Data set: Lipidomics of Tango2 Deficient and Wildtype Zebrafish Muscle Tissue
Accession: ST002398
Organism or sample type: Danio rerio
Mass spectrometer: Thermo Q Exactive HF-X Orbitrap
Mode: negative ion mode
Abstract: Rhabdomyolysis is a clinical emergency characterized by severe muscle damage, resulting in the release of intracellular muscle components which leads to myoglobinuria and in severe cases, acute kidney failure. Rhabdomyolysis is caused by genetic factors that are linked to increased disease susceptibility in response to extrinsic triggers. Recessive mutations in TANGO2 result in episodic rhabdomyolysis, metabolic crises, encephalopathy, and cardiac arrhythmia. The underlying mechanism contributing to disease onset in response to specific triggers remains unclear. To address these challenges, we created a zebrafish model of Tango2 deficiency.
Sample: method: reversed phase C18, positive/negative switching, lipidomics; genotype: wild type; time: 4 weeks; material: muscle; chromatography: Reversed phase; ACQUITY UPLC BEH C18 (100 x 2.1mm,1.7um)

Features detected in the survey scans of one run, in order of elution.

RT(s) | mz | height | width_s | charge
863 | 1455.9930 | 4.0e5 | 25 | 1
863 | 390.8705 | 3.5e5 | 25 | -
863 | 434.0259 | 3.4e5 | 206 | -
863 | 857.8702 | 2.9e5 | 5 | -
863 | 491.0491 | 2.8e5 | 220 | -
863 | 919.1678 | 2.7e5 | 15 | -
863 | 322.9932 | 1.9e5 | 15 | -
865 | 790.5417 | 2.8e6 | 5 | 1
865 | 804.5785 | 2.5e6 | 7 | 1
865 | 744.5579 | 2.2e6 | 7 | 1
865 | 742.5403 | 1.6e6 | 5 | 1
865 | 762.5094 | 1.2e6 | 5 | 1
865 | 766.5421 | 1.1e6 | 16 | 1
865 | 764.5239 | 1.1e6 | 7 | 1
865 | 802.5639 | 9.3e5 | 7 | 1
865 | 850.5650 | 9.1e5 | 7 | -
865 | 828.5779 | 8.8e5 | 11 | 1
865 | 740.5241 | 8.3e5 | 8 | 1
865 | 778.5631 | 7.6e5 | 8 | -
865 | 1501.0017 | 7.5e5 | 36 | 1
865 | 800.5467 | 7.4e5 | 12 | -
865 | 768.5570 | 7.4e5 | 8 | -
865 | 738.5083 | 7.1e5 | 7 | -
865 | 830.5923 | 6.3e5 | 8 | 1
865 | 852.5760 | 5.8e5 | 9 | -
865 | 774.5440 | 5.2e5 | 35 | -
865 | 1000.8008 | 5.2e5 | 8 | -
865 | 718.5398 | 5.2e5 | 20 | -
865 | 824.5470 | 4.8e5 | 76 | -
865 | 878.5953 | 4.7e5 | 12 | -
865 | 746.5158 | 4.5e5 | 31 | -
865 | 305.0024 | 2.9e5 | 61 | -
865 | 701.5132 | 2.5e5 | 13 | -
865 | 244.9841 | 2.1e5 | 13 | -
865 | 245.0795 | 2.0e5 | 37 | -
865 | 303.0061 | 2.0e5 | 27 | -
865 | 499.0197 | 2.0e5 | 31 | -
865 | 451.0003 | 1.8e5 | 11 | -
865 | 401.0040 | 1.6e5 | 16 | -
866 | 647.6734 | 5.6e5 | 17 | 1
866 | 387.0243 | 3.7e5 | 131 | -
866 | 1028.8711 | 3.0e5 | 45 | -
866 | 1463.9956 | 2.5e5 | 11 | -
866 | 415.0012 | 2.2e5 | 20 | -
866 | 483.0080 | 2.2e5 | 11 | -
866 | 425.0032 | 2.1e5 | 8 | -
867 | 862.5271 | 3.8e5 | 39 | -
867 | 1437.9836 | 2.9e5 | 36 | -
867 | 492.1095 | 2.1e5 | 12 | -
867 | 381.0150 | 1.9e5 | 40 | -
867 | 478.9942 | 1.8e5 | 11 | -
867 | 226.9933 | 1.7e5 | 12 | -
869 | 862.6317 | 8.9e5 | 9 | -
869 | 301.6925 | 4.7e5 | 7 | -
869 | 1566.9709 | 3.3e5 | 59 | -
869 | 659.6719 | 2.5e5 | 9 | -
869 | 1458.0035 | 2.3e5 | 9 | -
869 | 501.0356 | 2.0e5 | 27 | -
869 | 377.0033 | 1.8e5 | 25 | -
870 | 661.6896 | 1.1e6 | 20 | 1
870 | 1504.0182 | 2.4e5 | 9 | -
870 | 300.9908 | 2.0e5 | 21 | -
870 | 1439.9951 | 1.9e5 | 12 | -
870 | 554.8414 | 1.7e5 | 8 | -
871 | 823.0759 | 3.8e5 | 9 | -
871 | 532.7998 | 3.2e5 | 17 | -
871 | 256.8220 | 2.5e5 | 15 | -
871 | 435.0076 | 1.9e5 | 15 | -
871 | 294.9998 | 1.6e5 | 24 | -
873 | 892.8193 | 3.7e5 | 5 | -
873 | 201.8346 | 3.4e5 | 19 | -
873 | 269.0021 | 1.7e5 | 5 | -
874 | 207.8366 | 6.8e5 | 43 | -
874 | 863.6122 | 4.9e5 | 8 | -
874 | 861.6123 | 2.9e5 | 11 | -
874 | 216.9888 | 2.9e5 | 143 | -
874 | 770.5727 | 2.6e5 | 19 | -
874 | 739.0051 | 2.1e5 | 19 | -
874 | 748.5284 | 2.0e5 | 11 | -
874 | 445.0088 | 1.8e5 | 8 | -
875 | 257.8196 | 2.6e6 | 80 | -
875 | 255.8227 | 2.6e6 | 82 | -
875 | 221.8425 | 2.2e6 | 19 | -
875 | 259.8165 | 1.0e6 | 65 | -
875 | 863.5550 | 9.4e5 | 27 | -
875 | 218.8720 | 6.5e5 | 23 | -
875 | 232.9314 | 4.0e5 | 11 | -
875 | 341.1086 | 3.9e5 | 12 | -
875 | 249.9780 | 3.4e5 | 120 | -
875 | 471.0245 | 3.2e5 | 277 | -
875 | 539.0317 | 2.8e5 | 95 | -
875 | 723.9836 | 2.7e5 | 9 | -
875 | 209.8336 | 2.6e5 | 59 | -
875 | 737.9973 | 2.5e5 | 7 | -
877 | 1236.9544 | 6.3e5 | 5 | 1
877 | 725.4942 | 5.2e5 | 17 | 2
877 | 223.8389 | 4.4e5 | 15 | -
877 | 796.0848 | 3.8e5 | 36 | -
877 | 203.8316 | 3.2e5 | 12 | -
877 | 511.0378 | 2.7e5 | 28 | -
877 | 283.9454 | 2.6e5 | 19 | -
877 | 599.0507 | 2.5e5 | 64 | -
877 | 261.8128 | 2.2e5 | 28 | -
877 | 413.0215 | 2.1e5 | 35 | -
877 | 310.9934 | 1.9e5 | 9 | -
877 | 226.9710 | 1.8e5 | 16 | -
877 | 383.0141 | 1.6e5 | 8 | -
878 | 231.9319 | 3.0e6 | 95 | -
878 | 675.7050 | 7.3e5 | 25 | -
878 | 263.8894 | 5.8e5 | 39 | -
878 | 254.9866 | 2.0e5 | 47 | -
878 | 473.0044 | 2.0e5 | 15 | -
879 | 826.5618 | 6.8e5 | 19 | 1
879 | 227.7953 | 4.3e5 | 28 | -
879 | 716.5258 | 4.0e5 | 24 | -
879 | 218.8814 | 3.9e5 | 20 | -
879 | 851.5655 | 3.7e5 | 37 | -
879 | 222.8297 | 3.4e5 | 64 | -
879 | 232.9842 | 2.2e5 | 21 | -
879 | 323.8113 | 2.0e5 | 16 | -
879 | 558.0386 | 1.7e5 | 9 | -
881 | 957.9634 | 6.1e5 | 5 | 1
881 | 916.8360 | 5.2e5 | 7 | -
881 | 240.9893 | 2.5e5 | 27 | -
881 | 298.9933 | 2.4e5 | 33 | -
881 | 339.0064 | 2.0e5 | 16 | -
882 | 669.0516 | 4.6e5 | 27 | -
882 | 521.0214 | 4.0e5 | 95 | -
882 | 397.2264 | 1.9e5 | 12 | -
883 | 1471.9659 | 6.8e5 | 21 | -
883 | 1504.0237 | 3.1e5 | 23 | -
883 | 725.6430 | 2.3e5 | 17 | -
883 | 776.5575 | 2.0e5 | 16 | -
883 | 469.0104 | 1.7e5 | 9 | -
885 | 927.9496 | 1.5e6 | 7 | 1
885 | 1478.0108 | 1.3e6 | 45 | 1
885 | 423.0067 | 1.8e5 | 11 | -
886 | 1425.9826 | 6.6e5 | 31 | 1
886 | 676.7074 | 4.1e5 | 33 | -
886 | 864.5215 | 4.1e5 | 23 | -
886 | 371.9986 | 1.6e5 | 16 | -
887 | 902.8207 | 4.5e5 | 5 | -
887 | 540.0366 | 3.1e5 | 40 | -
887 | 296.9970 | 1.7e5 | 21 | -
887 | 421.0107 | 1.6e5 | 9 | -
889 | 1503.0138 | 3.2e5 | 57 | -
889 | 1470.9562 | 2.3e5 | 8 | -
889 | 494.1056 | 2.0e5 | 8 | -
889 | 316.9837 | 1.8e5 | 24 | -
889 | 297.2433 | 1.7e5 | 9 | -
889 | 228.9693 | 1.7e5 | 17 | -
890 | 895.1356 | 4.1e5 | 150 | -
890 | 906.1899 | 3.7e5 | 150 | -
890 | 492.1095 | 3.0e5 | 12 | -
890 | 861.6032 | 2.9e5 | 15 | -
890 | 1463.9981 | 2.5e5 | 13 | -
890 | 735.5846 | 2.3e5 | 15 | -
890 | 680.0286 | 2.1e5 | 11 | -
890 | 317.0029 | 2.1e5 | 7 | -
890 | 377.0861 | 1.8e5 | 28 | -
890 | 257.0026 | 1.8e5 | 23 | -
890 | 356.9978 | 1.7e5 | 19 | -
891 | 863.5048 | 9.8e5 | 27 | -
891 | 612.0390 | 2.6e5 | 79 | -
891 | 435.0079 | 1.9e5 | 11 | -
891 | 260.9959 | 1.7e5 | 15 | -
893 | 1007.2612 | 3.3e5 | 33 | -
893 | 248.9217 | 3.1e5 | 44 | -
893 | 301.8630 | 3.0e5 | 36 | -
893 | 701.7175 | 2.7e5 | 12 | -
893 | 793.0647 | 2.4e5 | 13 | -
893 | 631.0467 | 2.3e5 | 25 | -
893 | 475.0189 | 1.9e5 | 13 | -
894 | 862.6074 | 1.3e6 | 27 | -
894 | 261.8927 | 8.2e5 | 99 | -
894 | 1480.0228 | 5.6e5 | 37 | -
894 | 689.7191 | 4.8e5 | 20 | 1
894 | 204.9891 | 2.5e5 | 70 | -
894 | 203.7987 | 2.4e5 | 21 | -
894 | 389.0037 | 2.0e5 | 20 | -
894 | 355.0001 | 1.7e5 | 16 | -
895 | 218.8744 | 9.3e5 | 13 | -
895 | 224.8267 | 3.4e5 | 49 | -
895 | 323.0123 | 3.1e5 | 57 | -
895 | 298.9928 | 1.8e5 | 8 | -
897 | 401.0215 | 2.4e5 | 13 | -
897 | 339.0066 | 2.3e5 | 20 | -
897 | 297.0150 | 2.1e5 | 23 | -
897 | 332.1128 | 2.0e5 | 21 | -
897 | 200.8051 | 1.8e5 | 15 | -
897 | 451.0362 | 1.7e5 | 13 | -
897 | 501.0359 | 1.7e5 | 12 | -
897 | 415.0012 | 1.6e5 | 19 | -
897 | 398.9877 | 1.6e5 | 9 | -
898 | 703.7349 | 9.9e5 | 20 | 1
898 | 1481.0311 | 3.7e5 | 52 | -
898 | 206.9724 | 3.0e5 | 25 | -
898 | 277.0087 | 1.9e5 | 21 | -
898 | 439.0193 | 1.8e5 | 16 | -
899 | 1456.0186 | 3.9e5 | 54 | -
